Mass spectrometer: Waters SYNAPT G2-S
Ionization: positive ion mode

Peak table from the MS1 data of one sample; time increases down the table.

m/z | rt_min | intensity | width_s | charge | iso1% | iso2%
104.071 | 4.67 | 5.7e2 | 7 | - | - | -
701.988 | 4.67 | 5.4e2 | 9 | - | - | -
148.097 | 4.67 | 5.3e2 | 7 | - | - | -
270.084 | 4.67 | 5.1e2 | 8 | - | - | -
456.161 | 4.67 | 4.9e2 | 11 | - | - | -
739.947 | 4.67 | 4.7e2 | 9 | - | - | -
245.150 | 4.67 | 4.2e2 | 13 | - | - | -
157.097 | 4.67 | 4.2e2 | 5 | - | - | -
108.012 | 4.69 | 2.1e3 | 14 | - | - | -
248.149 | 4.69 | 1.9e3 | 6 | 1 | 15 | -
414.005 | 4.69 | 1.9e3 | 11 | 1 | 18 | 25
304.299 | 4.69 | 1.8e3 | 18 | 1 | 19 | -
130.086 | 4.69 | 1.7e3 | 15 | - | - | -
288.991 | 4.69 | 1.2e3 | 9 | - | - | -
206.102 | 4.69 | 9.3e2 | 11 | - | - | -
789.047 | 4.69 | 7.6e2 | 6 | 1 | 25 | -
827.000 | 4.69 | 7.2e2 | 6 | - | - | -
226.143 | 4.69 | 7.1e2 | 15 | - | - | -
227.042 | 4.69 | 6.6e2 | 9 | 1 | 24 | -
325.138 | 4.69 | 5.3e2 | 13 | - | - | -
501.065 | 4.69 | 4.4e2 | 7 | - | - | -
541.016 | 4.69 | 4.4e2 | 7 | - | - | -
241.154 | 4.71 | 2.1e3 | 8 | 1 | 14 | -
144.102 | 4.71 | 1.4e3 | 8 | - | - | -
251.036 | 4.71 | 7.6e2 | 11 | - | - | -
285.156 | 4.71 | 7.5e2 | 7 | - | - | -
212.077 | 4.71 | 5.2e2 | 5 | - | - | -
341.028 | 4.71 | 4.4e2 | 8 | - | - | -
271.059 | 4.72 | 1.8e3 | 6 | - | - | -
337.089 | 4.72 | 1.2e3 | 13 | - | - | -
228.145 | 4.72 | 7.3e2 | 6 | - | - | -
158.092 | 4.72 | 6.5e2 | 8 | - | - | -
212.103 | 4.72 | 5.7e2 | 9 | - | - | -
213.098 | 4.74 | 1.4e3 | 4 | - | - | -
311.159 | 4.74 | 9.0e2 | 9 | - | - | -
141.066 | 4.74 | 8.1e2 | 10 | - | - | -
139.050 | 4.74 | 4.4e2 | 15 | - | - | -
127.039 | 4.76 | 8.3e2 | 10 | - | - | -
293.062 | 4.76 | 8.3e2 | 11 | - | - | -
705.378 | 4.76 | 5.4e2 | 11 | - | - | -
348.929 | 4.78 | 1.3e3 | 5 | - | - | -
123.055 | 4.78 | 4.6e2 | 8 | - | - | -
190.024 | 4.79 | 1.0e3 | 4 | - | - | -
211.069 | 4.79 | 7.8e2 | 5 | - | - | -
411.160 | 4.79 | 7.2e2 | 7 | - | - | -
148.004 | 4.79 | 5.9e2 | 5 | - | - | -
241.117 | 4.79 | 5.0e2 | 6 | - | - | -
233.051 | 4.81 | 2.2e3 | 6 | - | - | -
349.965 | 4.81 | 1.8e3 | 5 | - | - | -
321.045 | 4.81 | 9.0e2 | 6 | - | - | -
660.965 | 4.81 | 9.0e2 | 5 | - | - | -
267.962 | 4.81 | 6.6e2 | 5 | - | - | -
431.967 | 4.81 | 6.6e2 | 5 | - | - | -
136.940 | 4.81 | 6.1e2 | 4 | - | - | -
742.973 | 4.81 | 5.7e2 | 6 | - | - | -
666.066 | 4.83 | 2.3e3 | 5 | - | - | -
513.971 | 4.83 | 1.4e3 | 5 | - | - | -
649.056 | 4.83 | 1.4e3 | 5 | - | - | -
344.983 | 4.83 | 1.3e3 | 19 | - | - | -
677.976 | 4.83 | 1.2e3 | 11 | - | - | -
403.049 | 4.83 | 1.2e3 | 5 | - | - | -
841.982 | 4.83 | 1.2e3 | 8 | - | - | -
366.974 | 4.83 | 1.1e3 | 17 | - | - | -
226.044 | 4.83 | 9.7e2 | 5 | - | - | -
329.006 | 4.83 | 9.7e2 | 8 | - | - | -
567.054 | 4.83 | 7.4e2 | 5 | - | - | -
262.981 | 4.83 | 6.9e2 | 7 | - | - | -
709.983 | 4.83 | 6.2e2 | 5 | - | - | -
731.061 | 4.83 | 6.1e2 | 5 | - | - | -
813.058 | 4.83 | 5.1e2 | 5 | - | - | -
562.989 | 4.84 | 2.2e3 | 7 | 1 | 15 | -
748.069 | 4.84 | 2.2e3 | 5 | - | - | -
726.995 | 4.84 | 2.1e3 | 6 | 1 | 33 | -
830.068 | 4.84 | 1.9e3 | 5 | - | - | -
480.987 | 4.84 | 1.7e3 | 6 | - | - | -
759.977 | 4.84 | 1.0e3 | 8 | - | - | -
767.966 | 4.84 | 4.2e2 | 8 | - | - | -
808.997 | 4.87 | 2.2e3 | 6 | 1 | 36 | 18
752.510 | 4.87 | 1.1e3 | 7 | - | - | -
160.034 | 4.87 | 1.0e3 | 7 | - | - | -
324.039 | 4.87 | 9.7e2 | 6 | - | - | -
570.050 | 4.87 | 6.3e2 | 6 | - | - | -
842.492 | 4.87 | 4.7e2 | 10 | - | - | -
816.055 | 4.87 | 4.1e2 | 6 | - | - | -
793.509 | 4.89 | 1.7e3 | 5 | - | - | -
532.172 | 4.89 | 1.5e3 | 6 | - | - | -
614.175 | 4.89 | 1.3e3 | 6 | - | - | -
652.052 | 4.89 | 4.4e2 | 11 | - | - | -
270.107 | 4.89 | 4.3e2 | 7 | - | - | -
718.159 | 4.91 | 2.2e3 | 6 | - | - | -
472.151 | 4.91 | 2.0e3 | 6 | - | - | -
636.157 | 4.91 | 1.9e3 | 4 | - | - | -
554.154 | 4.91 | 1.7e3 | 6 | - | - | -
800.163 | 4.91 | 1.6e3 | 8 | - | - | -
764.018 | 4.91 | 7.9e2 | 10 | - | - | -
256.066 | 4.91 | 5.7e2 | 4 | - | - | -
761.513 | 4.92 | 1.0e3 | 6 | - | - | -
718.972 | 4.92 | 6.9e2 | 10 | - | - | -
789.989 | 4.92 | 5.5e2 | 10 | - | - | -
803.512 | 4.92 | 4.3e2 | 6 | 2 | 85 | -
